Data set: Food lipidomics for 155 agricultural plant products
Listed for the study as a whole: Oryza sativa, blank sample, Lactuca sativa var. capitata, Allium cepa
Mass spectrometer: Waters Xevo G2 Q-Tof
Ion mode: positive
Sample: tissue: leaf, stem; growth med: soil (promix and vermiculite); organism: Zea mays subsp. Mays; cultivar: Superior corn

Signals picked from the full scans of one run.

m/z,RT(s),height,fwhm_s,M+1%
313.270,100,1.7e3,8,-
353.167,100,1.0e3,11,-
479.286,100,8.6e2,10,-
241.202,100,7.6e2,12,-
139.049,101,1.5e3,23,-
341.213,101,7.4e2,5,-
323.202,101,5.1e2,4,-
267.144,103,1.1e3,9,-
177.058,103,5.1e2,6,-
538.352,104,1.3e3,4,-
619.424,104,7.2e2,6,-
679.431,104,5.4e2,5,-
1018.546,105,1.7e3,3,99
228.233,105,1.1e3,4,-
129.103,105,9.6e2,9,-
277.218,105,9.2e2,5,-
179.071,105,6.6e2,9,-
410.276,105,1.7e3,4,-
1018.796,105,1.5e3,4,-
340.391,105,1.3e3,5,-
408.266,105,8.6e2,4,-
279.231,105,5.2e2,6,-
227.203,105,5.0e2,9,-
419.309,105,4.8e2,4,-
619.436,106,1.0e3,5,32
291.201,106,5.1e2,7,-
615.395,106,4.7e2,10,-
295.221,106,2.1e3,5,-
672.414,106,1.1e3,3,35
1023.544,106,1.0e3,3,-
114.090,106,9.6e2,9,-
677.374,106,6.7e2,2,-
633.403,106,6.1e2,9,-
199.168,107,1.0e3,18,-
171.150,107,1.4e3,33,-
634.423,107,9.8e2,3,-
226.161,107,9.2e2,3,-
838.529,107,6.5e2,5,-
812.114,107,5.9e2,4,-
117.091,107,5.9e2,5,-
135.103,108,7.4e2,4,-
840.534,108,1.1e3,5,-
297.244,108,6.4e2,6,-
273.150,109,2.1e3,6,-
318.300,109,1.2e3,7,-
602.415,109,8.7e2,5,-
179.073,109,7.2e2,4,-
174.130,110,1.5e3,3,-
273.152,110,1.5e3,5,-
517.328,110,8.3e2,4,-
499.324,110,8.1e2,5,-
146.978,110,4.7e2,9,-
534.376,110,2.0e3,8,-
355.284,110,1.9e3,6,-
293.212,110,1.2e3,7,-
555.290,110,1.1e3,5,-
199.172,110,7.1e2,5,-
275.259,110,6.3e2,19,-
170.124,111,2.0e3,8,-
747.427,111,1.8e3,6,-
1015.548,111,8.3e2,6,-
275.254,111,7.4e2,5,-
337.273,111,7.2e2,7,-
603.414,111,6.8e2,8,-
1015.299,112,1.6e3,4,-
747.436,112,1.5e3,7,37
193.145,112,5.0e2,24,-
163.133,112,5.0e2,13,-
672.410,112,4.9e2,7,-
634.417,114,5.1e2,6,-
330.297,115,9.7e2,5,-
320.204,116,1.0e3,4,-
269.249,116,1.0e3,6,-
348.229,116,9.6e2,3,-
424.360,116,7.9e2,7,-
309.227,116,6.7e2,10,-
129.106,116,6.6e2,9,-
615.406,116,6.2e2,6,-
616.242,116,6.0e2,3,-
405.263,116,5.0e2,4,-
149.026,116,9.8e2,8,-
199.167,116,8.3e2,6,-
615.253,116,7.2e2,5,-
313.186,116,6.6e2,3,-
151.099,116,4.8e2,13,-
614.234,117,9.0e2,4,-
285.241,117,6.2e2,10,-
774.503,117,5.8e2,4,-
615.418,117,5.0e2,5,-
107.068,117,5.6e2,13,-
992.543,117,5.4e2,2,-
188.959,118,1.6e3,15,-
279.160,118,8.8e2,21,-
676.451,118,8.3e2,3,-
616.413,118,7.1e2,5,-
748.421,118,5.2e2,3,-
171.103,118,6.0e2,5,-
335.255,119,1.5e3,3,-
391.280,119,9.2e2,15,-
267.145,119,1.3e3,6,-
318.295,119,5.2e2,5,-
392.281,119,4.9e2,4,-
199.171,120,6.4e2,8,-
198.160,120,5.7e2,4,-
167.110,120,6.8e2,5,-
371.298,120,5.4e2,3,-
172.134,121,6.3e2,4,-
155.108,121,5.9e2,3,-
786.497,121,5.0e2,4,-
292.264,121,4.6e2,4,-
384.311,122,1.9e3,3,-
354.275,122,1.5e3,4,-
392.273,122,1.3e3,5,-
634.408,122,8.1e2,3,-
193.140,122,6.5e2,4,-
227.201,122,5.8e2,2,-
261.225,122,1.1e3,7,-
309.221,122,8.5e2,3,-
114.092,122,5.2e2,22,-
391.224,123,1.7e3,4,-
602.427,123,1.1e3,4,-
251.182,123,8.5e2,3,-
193.137,123,4.7e2,2,-
285.240,124,7.7e2,2,-
674.433,124,1.0e3,3,-
617.419,124,9.6e2,4,-
390.262,124,6.0e2,4,-
235.180,124,5.0e2,3,-
504.319,125,7.3e2,3,-
686.444,126,2.0e3,6,-
691.409,126,1.3e3,9,-
251.186,126,1.2e3,38,-
171.150,126,1.1e3,18,-
894.493,126,1.4e3,5,-
253.184,126,5.4e2,5,-
282.276,126,4.7e2,6,-
312.364,127,1.2e3,6,-
119.090,128,1.2e3,28,-
242.247,128,1.1e3,7,-
279.158,129,8.8e2,14,-
241.202,129,8.8e2,17,-
286.220,129,6.7e2,7,-
259.205,129,1.4e3,4,-
392.279,129,9.6e2,6,-
255.230,129,6.6e2,5,-
228.196,130,1.9e3,55,-
541.327,130,4.9e2,4,-
624.440,131,2.0e3,4,45
905.491,131,1.2e3,3,-
267.138,131,9.6e2,6,-
184.072,131,9.2e2,3,-
691.237,131,6.4e2,4,-
788.505,132,2.1e3,7,-
311.163,132,1.9e3,4,-
517.286,132,1.0e3,3,-
842.571,132,8.7e2,7,-
820.517,132,8.5e2,3,-
862.482,132,8.0e2,4,-
742.485,132,7.0e2,8,-
793.482,132,6.8e2,7,-
760.424,132,6.4e2,5,-
309.229,132,5.6e2,6,-
788.515,133,1.8e3,7,-
843.477,133,1.2e3,6,-
634.423,133,7.9e2,6,-
280.262,133,7.1e2,7,-
393.283,133,6.6e2,5,-
114.089,133,5.4e2,12,-
838.532,133,2.1e3,4,41
856.532,133,1.3e3,7,-
643.452,133,5.1e2,6,-
802.506,134,6.1e2,4,-
170.127,135,1.6e3,12,-
633.407,135,1.6e3,6,-
717.420,135,7.6e2,5,-
634.433,135,5.8e2,5,-
704.483,135,2.2e3,5,46
291.196,135,7.7e2,16,-
603.421,135,6.8e2,6,-
199.172,135,6.6e2,5,-
677.402,135,6.0e2,2,-
114.092,136,7.5e2,19,-
393.244,137,1.4e3,3,-
650.437,137,6.0e2,6,66
179.070,138,2.0e3,14,-
650.424,138,7.3e2,6,-
171.135,138,4.7e2,5,-
660.470,138,5.2e2,5,-
267.139,139,1.2e3,4,-
146.981,139,7.9e2,4,-
235.180,139,7.3e2,5,-
568.384,139,6.4e2,3,-
663.432,139,7.2e2,3,-
800.504,140,1.9e3,3,49
241.201,140,8.0e2,8,-
279.163,140,6.8e2,12,-
378.279,140,1.4e3,4,-
245.227,140,1.2e3,3,-
838.545,140,1.0e3,5,-
135.102,140,9.9e2,6,-
394.246,140,7.6e2,4,-
386.324,140,5.4e2,4,-
986.613,140,5.3e2,3,-
119.090,141,9.7e2,9,-
199.168,141,6.3e2,6,-
660.460,141,6.3e2,4,-
389.268,141,5.8e2,9,-
116.070,141,5.3e2,4,-
1086.888,142,2.0e3,4,201
646.458,142,1.5e3,3,-
171.148,142,1.4e3,17,-
139.049,142,1.2e3,6,-
1092.563,142,8.0e2,9,161
603.419,142,5.0e2,4,-
156.113,142,5.0e2,7,-
287.238,142,4.7e2,6,-
1088.250,144,8.1e2,8,-
733.438,145,2.2e3,6,-
617.412,146,1.5e3,10,-
621.446,146,8.4e2,7,-
987.618,146,6.3e2,10,-
190.958,148,2.0e3,48,-
660.423,148,1.8e3,9,-
267.145,148,1.6e3,17,-
740.476,148,1.0e3,9,-
301.216,148,8.6e2,9,-
119.089,148,6.7e2,7,-
625.402,148,4.9e2,8,-
391.283,149,1.5e3,23,-
167.109,149,6.7e2,16,-
737.488,149,4.6e2,5,-
772.528,150,1.9e3,9,61
151.099,150,8.5e2,10,-
193.148,150,6.6e2,16,-
660.474,150,4.9e2,10,-
285.217,151,5.9e2,5,-
171.131,152,1.1e3,10,-
151.095,152,8.1e2,8,-
619.451,152,7.7e2,6,-
679.473,152,6.5e2,9,-
139.046,152,5.5e2,13,-
336.324,154,2.0e3,6,-
313.272,154,1.3e3,11,-
171.152,154,1.0e3,16,-
353.263,154,1.0e3,7,-
602.331,154,8.6e2,6,-
270.279,155,1.5e3,7,-
235.181,155,5.2e2,14,-
645.420,155,5.1e2,7,-
135.102,156,6.5e2,10,-
1081.555,158,2.1e3,5,179
581.402,158,6.5e2,7,-
617.420,159,2.1e3,14,-
460.358,159,7.6e2,13,-
199.166,159,6.2e2,7,-
179.070,159,6.1e2,24,-
618.423,160,1.5e3,8,-
586.431,160,1.3e3,7,16
825.530,160,1.3e3,11,-
357.301,160,9.2e2,7,-
645.402,160,6.4e2,3,-
600.305,160,5.2e2,9,-
251.184,161,1.1e3,86,-
119.088,161,1.0e3,14,-
129.103,161,7.9e2,10,-
392.295,161,4.8e2,9,-
831.516,162,8.3e2,4,-
117.094,162,4.9e2,24,-
139.051,163,1.3e3,16,-
114.088,163,8.4e2,15,-
235.175,163,6.4e2,11,-
146.983,163,5.7e2,12,-
643.473,165,8.3e2,6,-
600.555,165,4.9e2,15,-
226.182,166,1.7e3,4,-
279.154,166,7.7e2,12,-
444.377,167,2.2e3,5,-
569.421,167,2.2e3,5,-
842.547,167,2.1e3,4,-
173.133,167,1.4e3,5,-
241.207,167,7.7e2,21,-
351.269,167,7.6e2,6,-
617.410,169,1.1e3,9,-
171.150,169,1.0e3,19,-
384.345,169,1.8e3,17,-
149.936,169,1.2e3,16,-
814.550,169,9.0e2,14,-
134.117,169,5.6e2,4,-
283.260,169,5.3e2,6,-
972.632,169,5.1e2,7,-
338.339,170,1.6e3,19,-
139.048,170,1.2e3,12,-
119.090,170,1.0e3,20,-
586.421,170,1.0e3,16,-
826.560,170,6.8e2,6,-
103.111,173,9.2e2,7,-
742.473,173,8.5e2,5,-
566.420,173,5.1e2,5,-
177.056,173,4.6e2,26,-
190.956,173,1.4e3,15,-
824.570,173,1.1e3,8,-
433.796,173,6.2e2,8,-
315.271,173,5.9e2,8,-
271.270,173,4.9e2,10,-
311.236,175,1.1e3,8,-
188.960,176,1.6e3,16,-
211.169,176,1.4e3,9,-
279.162,176,1.2e3,10,-
842.583,176,7.3e2,10,-
226.182,176,7.3e2,6,-
181.158,176,6.9e2,6,-
419.314,176,5.5e2,10,-
818.553,177,1.8e3,6,-
491.352,177,1.5e3,5,-
175.149,177,8.1e2,7,-
866.587,178,1.0e3,6,-
820.546,178,9.9e2,7,-
731.463,179,8.7e2,10,-
630.403,179,5.7e2,4,-
565.396,179,5.5e2,16,-
759.487,179,5.4e2,10,-
812.542,180,2.2e3,6,-
796.541,180,2.0e3,9,-
129.103,180,9.8e2,17,-
193.144,180,8.4e2,9,-
797.555,180,8.3e2,3,-
800.535,180,6.7e2,9,54
660.483,180,5.5e2,7,-
845.478,181,1.3e3,5,-
235.175,181,7.5e2,6,-
795.528,181,7.5e2,9,-
618.422,181,6.6e2,16,-
778.530,181,5.3e2,12,-
119.092,181,5.2e2,13,-
815.518,182,1.6e3,6,-
139.046,182,7.2e2,15,-
363.264,182,5.9e2,5,-
849.586,184,1.9e3,6,-
441.798,184,1.0e3,10,-
648.473,184,5.5e2,7,-
442.801,186,1.7e3,8,-
823.552,186,8.4e2,13,-
600.329,186,7.3e2,13,-
179.069,186,4.8e2,10,-
151.098,186,4.7e2,26,-
434.804,187,1.8e3,9,76
135.102,187,8.2e2,10,-
226.186,187,5.2e2,11,-
604.412,189,1.4e3,11,-
420.770,189,9.9e2,7,-
848.568,190,1.6e3,16,-
411.783,190,1.2e3,7,-
964.616,190,1.1e3,6,-
832.547,190,7.9e2,15,-
329.288,190,5.2e2,11,-
170.129,191,2.2e3,86,-
800.574,191,1.7e3,8,-
209.081,191,1.3e3,10,-
429.791,193,2.2e3,12,-
450.347,193,1.9e3,7,-
436.339,193,1.9e3,9,-
424.792,193,1.5e3,6,-
815.529,193,1.2e3,9,82
800.535,193,1.0e3,12,-
121.123,193,8.8e2,33,-
113.132,193,8.5e2,8,-
430.799,195,2.2e3,8,62
807.520,195,9.3e2,14,-
163.135,195,5.6e2,12,-
598.416,197,1.9e3,14,-
388.339,197,1.2e3,10,-
171.150,197,8.9e2,22,-
1002.593,197,5.0e2,12,-
401.782,199,2.2e3,8,-
849.565,199,1.0e3,6,-
825.563,199,7.3e2,22,-
842.568,199,5.8e2,15,-
861.473,201,1.5e3,8,-
816.573,203,2.0e3,18,-
817.560,203,1.4e3,14,-
188.958,206,1.6e3,28,-
405.270,206,1.6e3,8,-
600.429,208,1.8e3,8,-
450.363,208,5.6e2,14,-
952.609,211,2.0e3,14,-
338.282,211,1.6e3,10,-
842.545,211,1.2e3,10,-
822.553,211,1.2e3,19,-
796.549,211,7.2e2,21,-
322.271,211,5.1e2,10,-
279.156,213,1.8e3,10,-
416.371,215,1.3e3,15,-
293.174,215,6.2e2,19,-
445.373,219,7.3e2,18,-
488.390,221,1.8e3,13,-
777.526,221,1.1e3,11,-
631.493,221,8.6e2,19,-
664.479,223,1.1e3,19,-
812.571,225,1.2e3,15,-
279.161,225,1.1e3,15,-
